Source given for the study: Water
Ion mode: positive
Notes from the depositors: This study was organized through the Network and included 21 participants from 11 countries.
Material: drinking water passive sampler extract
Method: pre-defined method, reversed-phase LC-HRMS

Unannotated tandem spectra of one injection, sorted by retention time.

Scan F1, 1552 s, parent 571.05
-----
133.0839(350)
164.9175(199)
184.8858(265)
362.7640(199)
519.4436(223)
521.3202(255)
523.3607(650)
524.3599(286)
525.3666(245)
531.2455(344)
531.2682(307)
532.2717(264)
533.2762(246)
545.3185(222)
545.3448(999)
545.4038(247)
546.3550(291)
547.2281(209)
547.3693(241)
549.3351(201)
555.2934(249)
561.3104(326)
561.3735(244)
-----

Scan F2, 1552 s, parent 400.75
-----
57.0695(522)
69.0672(418)
73.0451(387)
81.0683(386)
95.0815(373)
109.0998(730)
111.0424(337)
119.0823(377)
119.0854(321)
121.1006(318)
129.0532(481)
133.1000(483)
164.9174(496)
180.8933(366)
184.8838(389)
184.8876(469)
215.1262(593)
283.2498(344)
283.2593(886)
283.2687(811)
311.2869(553)
311.2968(583)
327.0684(719)
327.0786(999)
328.0822(318)
369.1229(460)
369.1310(323)
373.2284(405)
383.3276(318)
383.3331(463)
385.2347(330)
385.2898(560)
387.2570(366)
399.1765(510)
399.1849(576)
399.2494(322)
-----

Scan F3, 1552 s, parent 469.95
-----
57.0684(379)
164.9210(328)
184.8838(436)
327.0735(313)
383.1435(367)
387.1133(298)
439.1994(680)
441.2906(439)
443.1771(500)
443.1948(999)
443.3248(507)
455.3106(297)
457.3438(579)
458.3260(322)
459.1739(739)
465.3673(305)
-----

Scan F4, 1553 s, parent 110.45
-----
50.0144(96)
51.0221(392)
51.0251(134)
53.0381(237)
55.0161(84)
55.0536(999)
57.0334(153)
57.0684(176)
58.0279(90)
58.0643(444)
59.0709(157)
62.9276(989)
62.9610(93)
64.9254(202)
65.0374(551)
66.0329(124)
67.0532(772)
69.0427(209)
69.0660(134)
69.0683(200)
70.0659(82)
77.0371(633)
79.0524(599)
80.0503(91)
80.0553(79)
80.9723(372)
81.0683(197)
83.0841(139)
91.0527(831)
93.0433(305)
95.0828(79)
96.0779(88)
98.9836(103)
103.9537(138)
105.0674(110)
106.0640(110)
-----

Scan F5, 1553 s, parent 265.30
-----
55.0525(86)
57.0673(216)
57.0716(134)
67.0509(52)
67.0532(66)
69.0695(52)
71.0848(94)
74.0589(94)
88.0730(137)
91.0514(49)
93.0691(40)
95.0828(65)
95.0856(45)
97.0988(40)
102.0872(105)
105.0688(50)
107.0857(44)
109.0998(64)
116.1047(42)
119.0854(44)
133.0984(45)
158.1486(51)
158.1522(52)
159.1140(52)
255.2332(49)
256.2614(999)
256.2772(205)
256.2906(53)
257.2534(47)
257.2669(140)
-----

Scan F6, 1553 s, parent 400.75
-----
57.0684(383)
67.0532(421)
69.0683(428)
83.0854(350)
89.0572(328)
109.0969(615)
109.1013(535)
111.0409(375)
129.0548(375)
149.1310(350)
164.9120(307)
164.9174(330)
184.8857(525)
184.8895(483)
200.8611(424)
215.1262(404)
283.2545(574)
283.2593(712)
283.2640(999)
283.2711(473)
284.2690(343)
311.2894(539)
311.2943(752)
311.3042(408)
326.9618(332)
327.0735(676)
327.0786(733)
369.1202(326)
369.1283(307)
381.2526(347)
383.3359(306)
385.2044(316)
385.2264(308)
385.2926(610)
399.1849(650)
399.1933(498)
-----

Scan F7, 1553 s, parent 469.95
-----
57.0673(337)
109.1027(494)
133.0887(412)
164.9174(311)
184.8857(359)
327.0735(324)
327.0786(412)
327.0862(366)
383.1353(350)
383.1435(431)
387.1161(346)
439.1876(367)
439.2053(453)
441.2906(486)
441.2965(366)
441.3025(369)
443.1711(439)
443.1800(532)
443.2007(660)
443.2125(365)
443.3219(383)
443.3278(484)
443.3367(401)
455.2896(337)
457.3077(388)
457.3317(999)
457.3377(507)
457.3438(484)
457.3588(465)
458.3350(386)
459.1829(692)
460.1821(328)
-----

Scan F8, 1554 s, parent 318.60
-----
55.0526(114)
57.0695(532)
67.0533(119)
69.0672(144)
71.0825(171)
77.0360(124)
81.0659(118)
83.0842(135)
85.0988(159)
88.0743(635)
89.0572(170)
95.0843(107)
109.0999(186)
135.0442(532)
161.0964(999)
162.0958(141)
232.0739(258)
311.1608(245)
311.2896(200)
312.3258(767)
312.3605(838)
313.2791(107)
313.3289(268)
313.3686(195)
-----

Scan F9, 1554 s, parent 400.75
-----
57.0695(381)
69.0695(334)
89.0599(318)
95.0843(355)
109.0970(537)
109.0999(700)
111.0396(361)
111.0425(408)
111.0455(331)
121.0976(384)
123.1158(346)
164.9158(342)
164.9194(360)
184.8820(325)
184.8858(522)
184.8896(396)
232.0953(387)
283.2619(999)
283.2666(650)
283.2713(504)
283.2760(350)
311.2896(571)
311.2970(421)
327.0788(631)
327.0839(502)
369.1205(453)
373.2233(320)
373.2314(411)
383.1850(396)
383.3059(341)
385.2267(340)
385.2928(315)
386.9314(332)
399.1740(421)
399.1824(392)
399.1880(445)
-----

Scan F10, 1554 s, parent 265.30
-----
55.0526(76)
57.0674(187)
67.0521(75)
69.0672(50)
71.0837(113)
71.0861(58)
74.0577(58)
81.0671(66)
88.0743(143)
88.0770(91)
95.0843(44)
102.0872(74)
102.0901(71)
109.0984(42)
119.0824(53)
144.1723(42)
158.1488(40)
256.2639(999)
256.2863(42)
256.2931(45)
257.2626(159)
257.2672(200)
-----

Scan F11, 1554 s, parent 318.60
-----
55.0526(158)
57.0684(463)
57.0706(264)
71.0849(209)
81.0671(161)
85.1001(141)
88.0743(640)
95.0829(165)
109.0999(140)
135.0409(562)
135.0442(604)
161.0929(999)
232.0697(213)
232.0739(243)
232.0804(176)
311.1608(238)
311.1682(350)
311.2822(147)
311.2896(317)
311.2946(422)
311.3045(139)
312.2910(149)
312.3158(457)
312.3233(805)
312.3282(770)
312.3332(649)
312.3382(413)
312.3580(646)
312.3654(521)
312.3754(175)
313.2841(149)
313.3214(162)
313.3313(241)
313.3562(137)
313.3611(179)
313.3686(200)
-----

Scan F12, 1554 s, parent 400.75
-----
57.0674(875)
57.0695(436)
69.0672(401)
69.0695(521)
71.0861(382)
81.0659(492)
83.0842(389)
95.0843(378)
97.0989(364)
109.0999(614)
111.0425(565)
129.0533(517)
164.9158(371)
164.9194(399)
184.8877(709)
184.8915(427)
200.8573(377)
200.8672(363)
215.1222(619)
215.1263(495)
215.1304(359)
283.2548(579)
283.2619(966)
311.2846(456)
311.2921(519)
311.2970(999)
327.0788(827)
373.2260(535)
383.3279(574)
385.2322(395)
385.2901(368)
385.3039(582)
386.9369(360)
393.2975(400)
399.1768(578)
399.1824(414)
-----
